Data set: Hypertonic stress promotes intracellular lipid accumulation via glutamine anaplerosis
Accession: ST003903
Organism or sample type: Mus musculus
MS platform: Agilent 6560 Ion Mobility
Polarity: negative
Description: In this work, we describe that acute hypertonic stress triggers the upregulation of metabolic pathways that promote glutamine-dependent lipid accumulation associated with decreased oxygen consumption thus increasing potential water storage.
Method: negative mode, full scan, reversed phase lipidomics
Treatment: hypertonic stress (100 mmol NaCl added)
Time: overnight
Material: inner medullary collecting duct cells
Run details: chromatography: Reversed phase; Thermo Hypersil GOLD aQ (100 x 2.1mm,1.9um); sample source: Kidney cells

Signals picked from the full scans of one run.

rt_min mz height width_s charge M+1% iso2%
0.36 286.9969 8.9e3 49 - - -
0.44 254.9883 7.7e3 25 - - -
0.49 242.9900 8.4e3 34 - - -
0.62 381.3371 1.2e4 13 1 24 -
0.74 401.0086 8.4e3 46 - - -
1.00 242.9879 8.6e3 10 - - -
1.04 289.0070 8.8e3 56 - - -
1.04 276.9937 7.9e3 15 - - -
1.10 110.0246 1.8e4 7 - - -
1.10 200.0564 1.6e4 7 - - -
1.10 334.0767 1.1e4 5 - - -
1.10 319.0654 1.1e4 6 - - -
1.10 350.0714 8.6e3 5 - - -
1.10 335.0625 8.5e3 5 - - -
1.10 181.9918 8.3e3 8 - - -
1.12 151.0504 1.1e4 9 - - -
1.12 341.1160 1.0e4 6 - - -
1.12 493.1401 7.9e3 5 - - -
1.12 111.0199 7.7e3 6 - - -
1.14 125.0352 2.0e4 7 - - -
1.14 180.0664 1.7e4 7 - - -
1.14 491.1595 1.6e4 5 - - -
1.14 130.0872 9.5e3 6 - - -
1.15 382.0970 1.4e4 4 - - -
1.17 203.0826 2.3e4 8 - - -
1.17 165.0209 1.2e4 11 - - -
1.17 147.0451 1.2e4 6 - - -
1.17 172.1215 9.2e3 7 - - -
1.17 339.1003 9.0e3 6 - - -
1.19 200.9996 9.1e3 14 - - -
1.19 203.0340 8.1e3 5 - - -
1.22 187.0975 1.8e4 9 - - -
1.22 187.0418 1.0e4 6 - - -
1.24 167.1074 1.1e4 9 - - -
1.25 235.1703 2.2e4 7 - - -
1.25 297.1694 1.2e4 7 - - -
1.25 211.0973 1.1e4 9 - - -
1.30 369.2282 1.8e4 10 1 31 -
1.30 313.1654 7.7e3 12 - - -
1.32 242.9911 8.1e3 13 - - -
1.33 177.0553 9.6e3 12 - - -
1.35 241.0078 1.1e4 33 - - -
1.37 433.0122 8.7e3 17 - - -
1.38 286.9987 8.7e3 26 - - -
1.38 401.0088 8.3e3 34 - - -
1.40 315.1958 1.7e4 9 1 28 -
1.40 355.0136 9.1e3 31 - - -
1.40 301.0056 8.3e3 29 - - -
1.40 420.2506 8.2e3 8 - - -
1.42 333.2067 2.0e4 9 1 23 -
1.42 209.1542 1.1e4 8 - - -
1.42 341.0050 1.1e4 34 - - -
1.42 243.1606 7.9e3 9 - - -
1.43 323.0115 9.9e3 34 - - -
1.45 283.1106 2.2e4 6 1 20 -
1.45 315.1379 1.3e4 9 - - -
1.47 351.2173 7.7e3 16 - - -
1.48 309.1705 1.6e4 9 - - -
1.50 220.1465 7.7e3 7 - - -
1.53 239.1286 1.4e4 9 - - -
1.55 209.0033 8.2e3 40 - - -
1.75 478.3016 8.8e3 16 - - -
1.82 146.9656 1.4e4 148 - - -
1.82 279.1962 8.2e3 16 1 27 -
1.92 130.9658 1.5e4 43 - - -
2.02 174.9556 1.5e4 39 - - -
2.08 180.9736 8.7e3 49 - - -
2.89 279.1962 8.6e3 34 1 22 -
2.93 230.9873 7.7e3 35 - - -
2.99 478.3016 1.1e4 25 1 33 -
2.99 236.9964 9.5e3 67 - - -
3.06 204.9903 1.0e4 68 - - -
3.08 281.0001 9.1e3 25 - - -
3.08 264.9945 8.7e3 7 - - -
3.08 303.0024 8.3e3 14 - - -
3.11 254.9880 9.1e3 22 - - -
3.13 241.0072 8.0e3 54 - - -
3.13 299.0005 7.7e3 18 - - -
3.18 313.0029 9.0e3 43 - - -
3.18 283.0032 8.9e3 9 - - -
3.21 335.0067 8.2e3 26 - - -
3.23 522.3279 1.2e4 18 1 39 -
3.23 247.0000 1.0e4 56 - - -
3.23 417.0131 8.5e3 20 - - -
3.23 501.0233 7.9e3 14 - - -
3.24 276.9945 9.4e3 34 - - -
3.24 304.9975 8.1e3 24 - - -
3.24 273.0144 7.9e3 30 - - -
3.26 423.0090 1.5e4 48 - - -
3.26 286.9931 1.1e4 8 - - -
3.28 391.0043 1.4e4 51 - - -
3.28 359.0010 1.1e4 55 - - -
3.28 286.9985 1.0e4 29 - - -
3.28 284.9996 9.8e3 33 - - -
3.28 335.0028 9.6e3 40 - - -
3.28 224.9976 7.9e3 68 - - -
3.29 469.0183 1.2e4 50 - - -
3.29 242.9896 1.1e4 61 - - -
3.31 415.0129 1.2e4 55 - - -
3.31 379.0067 1.0e4 31 - - -
3.31 298.1561 9.8e3 16 - - -
3.31 301.0030 9.8e3 62 - - -
3.31 229.1439 8.6e3 30 - - -
3.33 305.0032 9.5e3 5 - - -
3.33 299.0002 8.7e3 27 - - -
3.33 266.9876 7.8e3 42 - - -
3.33 425.0135 7.8e3 22 - - -
3.34 265.1477 2.5e4 17 - - -
3.34 351.0065 1.3e4 62 - - -
3.34 319.0011 1.2e4 60 - - -
3.34 399.0097 1.1e4 49 - - -
3.34 345.0065 9.7e3 51 - - -
3.34 272.9963 8.1e3 27 - - -
3.36 519.0211 1.2e4 42 - - -
3.36 421.0109 1.1e4 47 - - -
3.36 485.0152 1.0e4 40 - - -
3.36 409.0069 1.0e4 44 - - -
3.36 397.0137 9.2e3 25 - - -
3.36 282.9999 8.8e3 36 - - -
3.36 302.9997 8.6e3 10 - - -
3.36 264.9904 8.5e3 15 - - -
3.36 491.0191 8.5e3 20 - - -
3.38 355.0128 1.4e4 62 - - -
3.38 487.0176 1.3e4 44 - - -
3.38 365.0103 1.1e4 35 - - -
3.38 481.0162 1.0e4 49 - - -
3.38 317.0025 1.0e4 53 - - -
3.38 262.9933 9.9e3 40 - - -
3.38 385.0090 9.7e3 55 - - -
3.38 295.0001 8.6e3 60 - - -
3.38 345.0036 8.6e3 19 - - -
3.38 571.0299 8.1e3 18 - - -
3.39 401.0080 1.4e4 52 - - -
3.39 433.0121 1.4e4 50 - - -
3.39 505.0153 1.2e4 53 - - -
3.39 453.0127 1.2e4 44 - - -
3.39 377.0057 1.0e4 44 - - -
3.39 336.9994 1.0e4 36 - - -
3.39 297.0002 1.0e4 50 - - -
3.39 575.0265 9.6e3 48 - - -
3.39 511.0233 9.5e3 30 - - -
3.39 443.0127 9.3e3 30 - - -
3.39 244.9970 9.2e3 44 - - -
3.39 254.9879 8.8e3 32 - - -
3.39 393.0077 8.7e3 45 - - -
3.41 441.0078 1.2e4 45 - - -
3.41 389.0073 1.1e4 51 - - -
3.41 583.0264 1.1e4 44 - - -
3.41 375.0005 1.1e4 25 - - -
3.41 243.1600 1.1e4 17 - - -
3.41 531.0203 1.1e4 46 - - -
3.41 353.0063 1.0e4 46 - - -
3.41 337.0050 1.0e4 31 - - -
3.41 557.0243 9.8e3 46 - - -
3.41 429.0114 9.3e3 32 - - -
3.41 274.9968 9.2e3 61 - - -
3.43 515.0189 1.3e4 45 - - -
3.43 339.0057 1.2e4 56 - - -
3.43 383.0103 1.2e4 56 - - -
3.43 565.0237 1.2e4 43 - - -
3.43 451.0141 1.1e4 50 - - -
3.43 633.0300 1.1e4 40 1 37 -
3.43 349.0050 1.1e4 45 - - -
3.43 331.0020 1.1e4 51 - - -
3.43 381.0070 1.1e4 50 - - -
3.43 647.0297 1.0e4 38 - - -
3.43 587.0231 1.0e4 34 - - -
3.43 463.0150 1.0e4 49 - - -
3.43 403.0110 1.0e4 50 - - -
3.43 691.0354 1.0e4 42 - - -
3.43 280.9967 1.0e4 37 - - -
3.43 395.0089 9.9e3 52 - - -
3.43 321.0069 9.7e3 61 - - -
3.43 429.0153 9.4e3 25 - - -
3.43 326.9986 9.2e3 34 - - -
3.43 719.0385 8.8e3 43 - - -
3.43 741.0422 7.8e3 6 - - -
3.44 369.0035 1.5e4 50 - - -
3.44 549.0207 1.2e4 39 - - -
3.44 629.0289 1.1e4 38 - - -
3.44 449.0143 1.1e4 48 - - -
3.44 475.0176 8.9e3 47 - - -
3.44 304.9960 8.4e3 23 - - -
3.46 517.0174 1.1e4 39 - - -
3.46 499.0175 1.1e4 48 - - -
3.46 467.0162 1.1e4 30 - - -
3.46 431.0105 1.0e4 41 - - -
3.46 639.0349 9.9e3 17 1 35 -
3.46 411.0100 9.6e3 49 - - -
3.46 649.0299 9.6e3 41 - - -
3.46 407.0071 9.5e3 47 - - -
3.46 507.0198 9.2e3 43 - - -
3.46 589.0275 9.0e3 44 - - -
3.48 357.0018 1.3e4 49 - - -
3.48 537.0195 1.2e4 40 - - -
3.48 569.0231 1.2e4 39 - - -
3.48 419.0082 1.1e4 9 - - -
3.48 665.0329 1.1e4 35 - - -
3.48 555.0192 1.0e4 32 - - -
3.48 531.0169 1.0e4 14 - - -
